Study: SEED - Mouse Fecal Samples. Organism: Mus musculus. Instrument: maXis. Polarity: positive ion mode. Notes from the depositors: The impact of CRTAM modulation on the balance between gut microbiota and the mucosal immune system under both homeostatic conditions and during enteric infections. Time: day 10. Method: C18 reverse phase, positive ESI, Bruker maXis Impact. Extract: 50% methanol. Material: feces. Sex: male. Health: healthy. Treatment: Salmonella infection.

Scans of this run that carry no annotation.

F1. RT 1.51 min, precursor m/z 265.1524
++ 5 to 25%: m/z 103.0530 / 110.0719 / 162.0539 / 202.0165
++++ over 60%: m/z 120.0803

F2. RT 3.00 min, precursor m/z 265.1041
++ 5 to 25%: m/z 84.0803 / 107.0840 / 119.0803 / 120.0825 / 145.1051 / 163.0414 / 163.0842 / 208.0979 / 220.0941 / 237.0933
+++ 25 to 60%: m/z 206.0839 / 221.1072 / 247.0872
++++ over 60%: m/z 219.0923

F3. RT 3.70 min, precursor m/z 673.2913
+ up to 5%: m/z 346.1799 / 468.2493
++ 5 to 25%: m/z 345.1770 / 469.2575 / 470.2605 / 548.2062 / 549.2113
+++ 25 to 60%: m/z 343.1655
++++ over 60%: m/z 344.1737 / 673.2906

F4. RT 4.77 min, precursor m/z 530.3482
+ up to 5%: m/z 95.0865 / 120.0801 / 123.0838 / 128.0726 / 131.0832 / 145.1001 / 159.1172 / 171.1173 / 173.1297 / 175.1499 / 181.0877 / 187.1483 / 205.1577 / 213.1617 / 221.1511 / 231.1371 / 235.1063 / 241.1899 / 261.1520 / 393.2198 / 411.2369 / 443.3143 / 445.2242 / 447.2433 / 452.2668 / 456.2607 / 465.2477 / 471.3049 / 482.3268 / 483.2678 / 483.3381 / 510.2845 / 511.3284 / 528.3226
++ 5 to 25%: m/z 527.2952
++++ over 60%: m/z 530.3492

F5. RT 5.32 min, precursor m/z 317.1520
+ up to 5%: m/z 67.0545 / 96.0813 / 107.0814 / 110.0962 / 119.0852 / 120.0789 / 121.0890 / 122.0918 / 134.0977 / 143.0835 / 160.0389 / 161.1311 / 166.0896 / 178.0515 / 180.0316 / 202.1578 / 205.0340 / 210.0444 / 217.1408 / 218.0464 / 219.1198 / 239.1402 / 258.0568 / 261.1403
++ 5 to 25%: m/z 124.0746 / 138.0917 / 162.0932 / 181.1024 / 206.0478 / 222.0427 / 224.0591 / 240.0525
+++ 25 to 60%: m/z 204.0328
++++ over 60%: m/z 180.1016

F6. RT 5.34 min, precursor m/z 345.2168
+ up to 5%: m/z 118.0655 / 123.0530 / 133.1006 / 144.0433 / 172.0743 / 173.0670 / 175.1460 / 180.0986 / 185.0681 / 186.0837 / 189.0658 / 190.0507 / 201.1025 / 216.0645 / 242.1435 / 256.2096 / 285.1081 / 299.2097
++ 5 to 25%: m/z 147.0582 / 161.0699 / 162.0552 / 170.0608 / 172.0362 / 184.0732 / 187.0877 / 199.0869 / 201.0640 / 206.0665 / 207.0755 / 219.0750 / 286.2010 / 327.2051
+++ 25 to 60%: m/z 146.0596 / 284.2012 / 345.2177
++++ over 60%: m/z 285.1967

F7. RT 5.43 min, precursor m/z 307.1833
+ up to 5%: m/z 93.0709 / 121.1007 / 135.0782 / 163.0746 / 173.1317 / 175.0768 / 177.0918 / 191.1055
++ 5 to 25%: m/z 81.0728 / 95.0848 / 123.0796 / 152.0797
+++ 25 to 60%: m/z 149.0946
++++ over 60%: m/z 151.0748

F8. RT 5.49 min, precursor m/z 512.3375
+ up to 5%: m/z 494.3275 / 495.3298
++++ over 60%: m/z 512.3369

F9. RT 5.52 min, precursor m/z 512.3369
+ up to 5%: m/z 484.3409 / 485.3481 / 494.3273 / 495.3322 / 496.3441
++++ over 60%: m/z 512.3372

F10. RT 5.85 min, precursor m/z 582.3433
+ up to 5%: m/z 128.0515 / 208.0615 / 337.2550 / 561.3103
++ 5 to 25%: m/z 147.0620 / 162.0535 / 175.0572 / 193.0675 / 355.2636
+++ 25 to 60%: m/z 174.0550 / 192.0658
++++ over 60%: m/z 146.0593

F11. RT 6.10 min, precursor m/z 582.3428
+ up to 5%: m/z 129.0487 / 133.0991 / 140.0687 / 142.9364 / 149.0952 / 149.1331 / 161.1304 / 175.1444 / 191.0701 / 204.0839 / 245.1524 / 252.2673 / 254.2042 / 310.2755 / 497.2896 / 499.3050 / 502.2996 / 517.2961 / 519.3060 / 579.2894 / 579.3452
++ 5 to 25%: m/z 109.1038 / 147.0647 / 159.1153 / 175.0566 / 193.0696 / 199.1502 / 229.1565 / 356.2647 / 545.3126 / 558.0197 / 563.3218
+++ 25 to 60%: m/z 192.0654 / 355.2623
++++ over 60%: m/z 146.0590 / 174.0542

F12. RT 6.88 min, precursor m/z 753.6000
+ up to 5%: m/z 151.1482 / 178.1643 / 184.0739 / 217.1626 / 219.1744 / 223.1630 / 237.1843 / 245.2248 / 277.2248 / 303.2301 / 324.2752 / 341.2048 / 579.3683
++ 5 to 25%: m/z 95.0861 / 123.1175 / 149.1306 / 163.1487 / 169.1208 / 177.1648 / 189.1629 / 191.1790 / 195.1367 / 205.1553 / 209.1521 / 249.1872 / 263.1998 / 323.2711 / 341.2846 / 751.4376
+++ 25 to 60%: m/z 360.2971
++++ over 60%: m/z 359.2952

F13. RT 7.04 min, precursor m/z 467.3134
+ up to 5%: m/z 119.0860 / 149.0948 / 150.0983 / 188.0771 / 191.0692 / 318.2449 / 321.2115 / 321.2440 / 339.2219 / 357.2301 / 465.2597 / 465.3041
++ 5 to 25%: m/z 317.2446
++++ over 60%: m/z 467.3136

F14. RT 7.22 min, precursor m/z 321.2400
+ up to 5%: m/z 123.1190
++++ over 60%: m/z 321.2407

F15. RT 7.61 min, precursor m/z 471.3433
+ up to 5%: m/z 328.2297
++ 5 to 25%: m/z 321.2773
++++ over 60%: m/z 471.3432

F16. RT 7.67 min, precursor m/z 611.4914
++ 5 to 25%: m/z 95.0841 / 97.1002 / 109.1001 / 123.1172 / 135.1172 / 137.1337 / 149.1339 / 151.1477 / 161.1349 / 165.1289 / 179.1440 / 200.9498 / 229.1422 / 243.2089 / 244.2156 / 262.2233 / 297.2431 / 487.2818 / 593.4708 / 594.4750
+++ 25 to 60%: m/z 261.2206 / 280.2352
++++ over 60%: m/z 279.2326

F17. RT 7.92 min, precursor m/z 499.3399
+ up to 5%: m/z 140.0711 / 209.0777 / 337.2103 / 373.2258 / 441.2072 / 481.3265 / 482.3371 / 484.3143 / 497.2389 / 497.2845 / 497.3575
++++ over 60%: m/z 499.3391

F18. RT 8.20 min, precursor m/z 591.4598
+ up to 5%: m/z 321.2430 / 557.1946
++ 5 to 25%: m/z 184.8883 / 293.2055 / 294.2097
++++ over 60%: m/z 591.4597

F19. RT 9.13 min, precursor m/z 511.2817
+ up to 5%: m/z 184.8882 / 509.2647
++ 5 to 25%: m/z 256.2625 / 283.2615
++++ over 60%: m/z 142.9380

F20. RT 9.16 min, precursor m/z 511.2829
+ up to 5%: m/z 144.9352 / 228.2319 / 284.2740
++ 5 to 25%: m/z 184.8880 / 256.2644 / 283.2658
++++ over 60%: m/z 142.9386

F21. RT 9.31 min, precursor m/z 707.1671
+ up to 5%: m/z 181.0818 / 185.0749 / 300.7880 / 301.0590 / 427.3265 / 538.5211 / 705.5061
++ 5 to 25%: m/z 200.9496
+++ 25 to 60%: m/z 184.0731
++++ over 60%: m/z 707.1693

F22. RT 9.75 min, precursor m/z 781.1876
+ up to 5%: m/z 90.9770 / 158.9627 / 184.0757 / 216.9223 / 218.9203
++ 5 to 25%: m/z 226.9505 / 779.5151
++++ over 60%: m/z 781.1860

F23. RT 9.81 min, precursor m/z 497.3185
++ 5 to 25%: m/z 90.9755 / 184.8892 / 244.8400 / 346.7948 / 431.3402 / 494.3156 / 494.5623 / 495.2226 / 495.2513 / 495.5677
+++ 25 to 60%: m/z 158.9647 / 226.9518 / 430.3359
++++ over 60%: m/z 429.3308

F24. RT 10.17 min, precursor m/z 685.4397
++ 5 to 25%: m/z 90.9775 / 158.9637 / 200.9497 / 206.8912 / 218.9174 / 284.8101 / 411.7606 / 663.1080 / 683.4366 / 683.6279
+++ 25 to 60%: m/z 216.9223 / 226.9506
++++ over 60%: m/z 685.4332

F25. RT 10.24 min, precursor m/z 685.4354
++ 5 to 25%: m/z 137.0606 / 158.9657 / 200.9560 / 218.9198 / 284.8161 / 663.1129 / 663.4733 / 683.4349
+++ 25 to 60%: m/z 216.9209 / 226.9514
++++ over 60%: m/z 685.4342

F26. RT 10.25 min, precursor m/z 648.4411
++ 5 to 25%: m/z 158.9652 / 174.9529 / 184.8904 / 206.8924 / 216.9223 / 226.9534 / 378.8215 / 645.4896 / 645.5396
++++ over 60%: m/z 648.4408

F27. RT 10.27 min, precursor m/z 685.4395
++ 5 to 25%: m/z 158.9639 / 200.9523 / 216.9223 / 218.9193 / 663.1270 / 663.4434 / 683.4219
+++ 25 to 60%: m/z 226.9512
++++ over 60%: m/z 685.4354

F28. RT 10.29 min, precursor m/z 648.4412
+ up to 5%: m/z 90.9771 / 184.8875 / 208.8895 / 218.9201 / 237.1088 / 243.9427 / 252.8729 / 446.8048 / 645.4913 / 646.5257 / 646.5725
++ 5 to 25%: m/z 158.9632 / 216.9213 / 226.9496 / 310.8343 / 320.8670
++++ over 60%: m/z 648.4421

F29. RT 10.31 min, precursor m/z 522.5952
+ up to 5%: m/z 80.9475 / 128.9528 / 179.1062 / 218.9212 / 235.0936 / 237.1075 / 250.2490 / 270.3133 / 295.1523 / 298.3446 / 320.8631
++ 5 to 25%: m/z 90.9750 / 158.9634 / 184.8885 / 216.9233 / 226.9453 / 252.8748 / 457.3614 / 458.3670 / 481.2814
++++ over 60%: m/z 522.5965

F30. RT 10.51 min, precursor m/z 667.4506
+ up to 5%: m/z 135.0008 / 352.8355
++ 5 to 25%: m/z 90.9766 / 158.9639 / 190.9232 / 200.9527 / 216.9273 / 283.2630 / 531.4854 / 664.4326 / 665.4142
+++ 25 to 60%: m/z 226.9513 / 312.2977
++++ over 60%: m/z 311.2949 / 667.4534

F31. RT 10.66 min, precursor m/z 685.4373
+ up to 5%: m/z 90.9745 / 158.9611 / 208.8959 / 209.0818 / 321.2369 / 342.8754 / 352.8980 / 410.8546 / 682.4468 / 683.3709 / 683.4359 / 683.4934 / 683.5552
++ 5 to 25%: m/z 218.9203
+++ 25 to 60%: m/z 216.9219 / 226.9505
++++ over 60%: m/z 685.4351

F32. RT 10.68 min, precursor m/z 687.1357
+ up to 5%: m/z 208.8891 / 321.2396 / 627.5726 / 684.4402 / 685.5677
++ 5 to 25%: m/z 158.9651 / 216.9212 / 218.9223
+++ 25 to 60%: m/z 226.9514
++++ over 60%: m/z 685.4355 / 687.1352

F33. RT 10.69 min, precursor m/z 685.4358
+ up to 5%: m/z 103.0130 / 148.9327 / 218.9183 / 683.4427 / 683.5424
++ 5 to 25%: m/z 158.9620 / 200.9516 / 216.9238 / 352.8955
+++ 25 to 60%: m/z 226.9518
++++ over 60%: m/z 685.4378

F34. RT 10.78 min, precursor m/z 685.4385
+ up to 5%: m/z 123.0419 / 200.9529 / 209.0767 / 218.9207 / 237.1083 / 683.3868 / 683.4340 / 683.6132
++ 5 to 25%: m/z 90.9768 / 158.9633 / 226.9510
+++ 25 to 60%: m/z 216.9235
++++ over 60%: m/z 685.4361

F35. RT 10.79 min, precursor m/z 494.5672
+ up to 5%: m/z 123.0423 / 195.0947
++ 5 to 25%: m/z 90.9759 / 209.0796 / 226.9513 / 491.3124
+++ 25 to 60%: m/z 158.9635
++++ over 60%: m/z 494.5651

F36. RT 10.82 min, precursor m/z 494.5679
+ up to 5%: m/z 137.0572 / 195.1006 / 216.9212 / 270.3210
++ 5 to 25%: m/z 90.9763 / 163.0012 / 184.8881 / 226.9510
+++ 25 to 60%: m/z 158.9639
++++ over 60%: m/z 494.5658

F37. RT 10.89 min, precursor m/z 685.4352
+ up to 5%: m/z 216.9225
++++ over 60%: m/z 685.4352

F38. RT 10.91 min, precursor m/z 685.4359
++++ over 60%: m/z 685.4360

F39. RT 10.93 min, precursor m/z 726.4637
++ 5 to 25%: m/z 687.4432
+++ 25 to 60%: m/z 686.4392
++++ over 60%: m/z 685.4360

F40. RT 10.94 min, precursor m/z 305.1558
++ 5 to 25%: m/z 91.0548 / 212.2379 / 249.1089 / 303.1460
++++ over 60%: m/z 305.1566
